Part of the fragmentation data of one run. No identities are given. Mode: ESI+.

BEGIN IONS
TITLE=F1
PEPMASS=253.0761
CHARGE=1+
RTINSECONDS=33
84.9596 69
133.0347 54
151.0454 15
159.0503 17
161.0295 999
179.0399 44
188.9555 28
198.9391 25
206.9661 17
207.0712 147
216.9505 427
216.9860 19
217.9515 24
234.9610 524
234.9946 27
235.9628 25
END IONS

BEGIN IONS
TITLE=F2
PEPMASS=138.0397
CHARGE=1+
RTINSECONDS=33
56.9651 427
60.9579 24
84.9597 999
97.9913 44
100.0240 14
102.0219 12
102.9702 106
103.0238 16
115.0240 95
120.9807 12
127.0075 21
133.0345 234
136.0127 12
END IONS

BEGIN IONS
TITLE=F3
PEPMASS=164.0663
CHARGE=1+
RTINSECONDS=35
62.9819 354
72.0807 31
82.0137 100
84.0808 11
84.9596 26
86.9557 14
87.0111 13
88.9903 12
100.0242 553
103.0236 10
105.0215 122
107.0007 38
117.0213 19
118.0348 172
123.0318 48
123.0402 45
133.0163 34
133.0344 33
134.0357 18
135.0317 999
136.0351 77
140.0072 11
141.0505 18
145.0161 14
146.0297 49
152.9928 11
153.0423 309
154.0462 25
158.0480 30
END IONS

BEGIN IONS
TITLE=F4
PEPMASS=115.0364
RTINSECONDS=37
50.9684 24
58.0656 50
59.9077 28
87.0918 57
89.9278 32
115.0366 999
END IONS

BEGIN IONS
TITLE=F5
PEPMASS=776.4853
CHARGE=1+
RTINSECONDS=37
80.9479 630
82.9452 43
96.9217 249
98.9193 101
112.8957 999
114.8932 552
116.8911 102
138.9071 43
143.8289 33
196.8647 413
198.8619 120
254.8235 926
256.8204 412
258.8192 107
272.7945 44
286.7712 34
288.7686 46
290.7668 54
312.7819 138
314.7788 38
318.8057 32
370.7412 162
372.7372 110
428.6989 51
432.6925 32
END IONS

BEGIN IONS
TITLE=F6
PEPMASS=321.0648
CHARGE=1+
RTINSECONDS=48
131.0016 26
149.0124 33
154.9819 42
164.9845 14
167.0227 11
172.9524 26
172.9922 32
180.9972 15
199.0080 150
211.0081 127
223.0117 11
228.0219 50
228.9807 541
229.0183 999
246.9833 300
247.0279 22
270.0027 11
END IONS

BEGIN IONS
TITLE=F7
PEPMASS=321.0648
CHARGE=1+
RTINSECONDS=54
149.0120 34
154.9819 20
164.9845 14
172.9522 14
172.9917 33
180.9974 16
199.0078 177
211.0081 156
221.0114 33
222.0137 47
223.0110 70
228.0232 52
228.9772 321
229.0183 999
241.0212 14
246.9808 206
247.0279 29
END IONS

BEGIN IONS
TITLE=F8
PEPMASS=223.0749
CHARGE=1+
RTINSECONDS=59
57.0338 15
67.0546 12
73.0286 31
81.0698 31
89.0597 48
93.0699 14
95.0855 36
107.0855 34
109.0645 14
109.1010 14
121.0650 12
121.1013 17
123.0231 140
131.0015 117
135.0232 419
135.1171 14
136.0755 34
137.0390 28
145.1013 12
149.0125 366
149.0389 862
153.0338 206
163.0767 11
164.9843 51
165.0553 24
167.0229 75
167.0494 272
173.0393 36
177.0911 13
177.1275 14
182.9506 100
205.0382 17
205.0642 36
205.1220 12
205.1579 14
223.0755 999
END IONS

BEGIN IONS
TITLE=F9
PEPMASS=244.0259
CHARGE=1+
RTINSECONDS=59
81.0698 41
86.0600 11
95.0858 12
109.1006 18
112.0507 37
116.0708 11
127.0867 28
128.0708 11
158.9808 38
164.9844 39
168.9978 13
187.0080 49
188.9249 33
191.0009 12
196.9294 11
198.1118 171
202.9699 37
203.0000 366
210.9906 22
214.9402 42
221.0106 999
223.0751 46
234.0187 21
244.0272 46
END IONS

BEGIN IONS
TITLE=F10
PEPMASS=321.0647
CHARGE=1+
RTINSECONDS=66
95.0854 10
149.0122 51
154.9819 16
164.9846 37
172.9931 26
173.1290 12
180.9980 16
184.0282 42
191.0228 101
199.0081 158
202.0387 40
209.0330 12
211.0080 141
228.0218 47
228.9762 202
229.0184 999
231.8717 10
246.9786 298
247.0295 19
264.9919 12
END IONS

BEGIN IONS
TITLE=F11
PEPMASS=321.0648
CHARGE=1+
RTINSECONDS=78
149.0120 34
154.9811 29
164.9846 44
172.9926 14
180.9974 20
199.0078 159
203.0006 37
211.0072 131
221.0106 217
228.0219 38
228.9756 171
229.0184 999
246.9785 230
247.0292 38
257.1089 12
END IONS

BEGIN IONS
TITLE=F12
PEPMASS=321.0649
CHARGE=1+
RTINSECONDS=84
95.0854 11
130.0498 10
149.0121 16
154.9817 20
163.0382 11
164.9844 40
172.9928 23
184.0279 13
199.0077 119
203.0006 19
209.0598 37
211.0078 136
221.0105 270
228.0224 37
228.9676 130
229.0185 999
235.0767 19
246.9786 172
247.0295 18
247.0757 19
END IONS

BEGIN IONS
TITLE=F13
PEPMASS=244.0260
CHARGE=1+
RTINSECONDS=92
84.0807 13
90.9476 11
116.9631 24
128.9631 22
134.9738 18
146.9739 40
158.9806 17
164.9845 143
198.1100 39
202.9701 16
202.9998 149
218.9957 21
220.0022 12
221.0105 999
244.0264 33
END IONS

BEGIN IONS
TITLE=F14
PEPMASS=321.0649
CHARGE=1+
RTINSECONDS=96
84.0806 16
146.0818 17
148.0970 40
149.0119 23
154.9817 24
164.9848 14
172.9927 22
175.1205 12
199.0078 133
206.9940 12
209.0596 14
210.2386 12
211.0079 148
221.0101 13
228.0225 47
228.9682 114
229.0184 999
246.9783 159
247.0299 18
247.1666 11
END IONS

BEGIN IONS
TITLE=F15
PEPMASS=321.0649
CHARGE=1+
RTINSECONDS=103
52.0313 12
62.0352 10
120.1474 12
135.0236 11
148.0969 14
149.0121 26
154.9816 13
164.9846 52
172.9928 18
173.1290 13
179.1365 15
180.9971 20
190.9995 11
196.0076 10
199.0083 123
211.0080 164
228.0223 48
228.9675 140
229.0183 999
246.9788 220
257.0792 12
269.9984 15
END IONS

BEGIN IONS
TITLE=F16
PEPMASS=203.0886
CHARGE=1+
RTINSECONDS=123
70.0653 7
81.0698 8
84.0806 7
86.0964 552
100.0756 26
101.0598 16
102.0911 15
111.0441 6
112.0760 7
124.0392 7
130.0863 22
133.0345 21
138.0556 8
138.1279 19
145.0079 13
149.0124 6
156.0656 18
156.1024 18
158.9807 30
161.0293 103
162.0311 32
163.0179 62
174.9754 6
181.0290 23
184.1332 17
184.9485 17
185.0800 6
185.1339 7
203.0888 999
END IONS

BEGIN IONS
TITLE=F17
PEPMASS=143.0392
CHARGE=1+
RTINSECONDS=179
55.0546 14
56.9651 22
57.0338 16
60.9579 28
60.9868 13
69.0700 12
70.0126 30
78.9969 33
79.0178 192
83.0493 12
84.0150 17
88.0231 126
93.0202 10
97.0076 146
97.0648 25
102.0129 63
102.0218 26
112.0282 21
115.0542 12
115.0866 14
118.9674 13
120.0236 999
124.0757 16
125.0598 15
143.0410 35
END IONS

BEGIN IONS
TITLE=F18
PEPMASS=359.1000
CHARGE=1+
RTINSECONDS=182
70.0651 17
72.0808 25
86.0963 36
129.1019 22
143.1178 26
156.0804 20
173.0487 21
199.0275 161
217.0383 999
235.0487 515
240.0540 54
258.0646 21
268.1907 55
314.1967 57
315.1997 24
359.0993 53
END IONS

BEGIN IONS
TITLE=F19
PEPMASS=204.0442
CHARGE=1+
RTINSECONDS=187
79.0542 10
81.0004 28
97.0077 20
106.9919 18
121.9579 125
124.1119 20
125.0020 10
133.0078 47
137.0389 17
139.9682 19
139.9826 40
145.0075 332
151.0182 78
158.1535 23
162.0311 28
163.0179 999
181.0286 398
186.0343 27
END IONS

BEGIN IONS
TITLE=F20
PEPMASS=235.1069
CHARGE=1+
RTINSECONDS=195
57.0702 27
69.0700 26
81.0700 56
86.0965 300
93.0699 57
95.0855 49
105.0696 41
107.0856 73
119.0856 71
121.1013 50
131.0016 50
133.1011 73
135.0801 25
146.0600 85
147.0634 176
147.1168 62
149.0121 75
149.0963 53
157.1013 48
161.1324 26
164.9846 49
171.1172 27
175.1121 61
175.1480 46
179.1062 96
189.0551 26
189.1639 51
191.0816 61
191.1178 115
192.9799 42
193.0693 104
193.9968 27
217.0972 999
217.1207 52
217.1582 72
235.1102 665
END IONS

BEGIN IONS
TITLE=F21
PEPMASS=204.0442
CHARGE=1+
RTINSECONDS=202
81.0004 31
88.0757 17
97.0073 19
121.9578 154
123.0802 14
125.0024 24
133.0073 38
135.0234 14
137.0386 18
139.9685 19
139.9819 35
145.0076 352
151.0181 83
162.0310 21
163.0180 999
181.0287 429
186.0338 27
204.0441 23
END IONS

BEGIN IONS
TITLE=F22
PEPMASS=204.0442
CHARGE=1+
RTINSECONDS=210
81.0005 39
86.0966 11
97.0076 30
121.9579 133
124.1118 18
125.0023 25
133.0078 60
139.9684 19
139.9819 42
140.0363 80
145.0076 375
149.0417 108
151.0181 85
162.0310 25
163.0180 999
163.0755 11
181.0287 460
186.0346 34
204.0452 19
END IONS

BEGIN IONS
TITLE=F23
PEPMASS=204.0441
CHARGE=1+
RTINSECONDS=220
81.0003 29
97.0076 22
121.9578 174
125.0023 19
133.0073 49
135.0233 16
139.9693 33
139.9820 43
145.0075 361
151.0181 88
162.0310 23
163.0180 999
181.0286 435
186.0341 32
204.0448 24
END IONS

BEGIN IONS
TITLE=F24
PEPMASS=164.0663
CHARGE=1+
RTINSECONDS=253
56.9652 20
82.0138 188
97.0077 11
100.0243 999
105.0335 84
106.0367 13
115.0866 267
116.0900 12
118.0349 318
121.9579 92
123.0402 133
123.9547 63
131.0016 49
132.0492 45
136.0757 26
139.9684 15
141.0508 50
145.0077 16
146.0600 11
149.0121 129
164.0695 54
END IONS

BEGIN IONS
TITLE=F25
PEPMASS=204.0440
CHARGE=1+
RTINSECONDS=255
81.0003 25
97.0076 19
121.9579 272
125.0023 16
133.0076 42
135.0229 14
139.9697 32
139.9816 45
145.0075 330
151.0182 85
162.0311 39
163.0178 999
181.0285 465
186.0344 29
192.1155 21
204.0452 29
END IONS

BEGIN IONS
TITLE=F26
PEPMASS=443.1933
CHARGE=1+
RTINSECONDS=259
241.0742 147
259.0851 999
277.0956 561
282.1013 89
300.1118 23
443.1951 86
END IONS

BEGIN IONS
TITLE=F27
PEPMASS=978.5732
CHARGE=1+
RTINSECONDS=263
165.0914 54
233.1537 66
243.1367 76
245.1538 57
273.1853 84
291.1727 67
297.1847 155
297.2219 152
299.1991 67
301.1811 71
303.1584 247
309.1848 162
315.1964 82
315.2315 999
323.1992 84
325.2161 203
327.1953 359
339.2309 256
341.2095 170
345.2048 89
349.2160 200
351.1944 340
357.2426 227
367.2270 328
369.2054 414
375.2524 759
381.2423 60
385.2378 389
387.2166 534
391.2245 57
403.2498 357
409.2382 208
427.2477 322
445.2569 513
463.2644 57
481.2790 239
END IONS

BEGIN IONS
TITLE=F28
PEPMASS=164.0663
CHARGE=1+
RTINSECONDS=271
56.9651 16
82.0137 212
100.0243 999
101.0253 11
105.0334 74
106.0369 11
112.0278 13
115.0866 217
118.0349 344
118.0863 13
121.9578 77
123.0401 132
123.9547 59
131.0014 39
132.0493 29
139.9685 14
141.0507 51
149.0121 102
164.0697 34
END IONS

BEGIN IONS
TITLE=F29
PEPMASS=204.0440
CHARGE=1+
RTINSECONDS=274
81.0004 18
97.0075 24
121.9578 305
125.0022 20
133.0075 44
139.9688 41
139.9813 37
144.0816 16
145.0076 330
151.0182 99
162.0310 46
163.0177 999
181.0285 442
186.0343 33
192.1168 36
204.0442 27
END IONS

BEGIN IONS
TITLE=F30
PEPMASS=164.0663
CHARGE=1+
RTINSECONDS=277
56.9651 17
82.0138 193
100.0243 999
101.0252 18
105.0335 64
106.0371 10
115.0866 209
116.0901 14
118.0349 309
121.9579 81
123.0402 139
123.9547 56
131.0016 38
132.0492 29
139.9685 11
141.0508 43
149.0121 97
164.0695 34
END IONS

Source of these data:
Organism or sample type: Gorilla gorilla
Acquired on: Q Exactive
Study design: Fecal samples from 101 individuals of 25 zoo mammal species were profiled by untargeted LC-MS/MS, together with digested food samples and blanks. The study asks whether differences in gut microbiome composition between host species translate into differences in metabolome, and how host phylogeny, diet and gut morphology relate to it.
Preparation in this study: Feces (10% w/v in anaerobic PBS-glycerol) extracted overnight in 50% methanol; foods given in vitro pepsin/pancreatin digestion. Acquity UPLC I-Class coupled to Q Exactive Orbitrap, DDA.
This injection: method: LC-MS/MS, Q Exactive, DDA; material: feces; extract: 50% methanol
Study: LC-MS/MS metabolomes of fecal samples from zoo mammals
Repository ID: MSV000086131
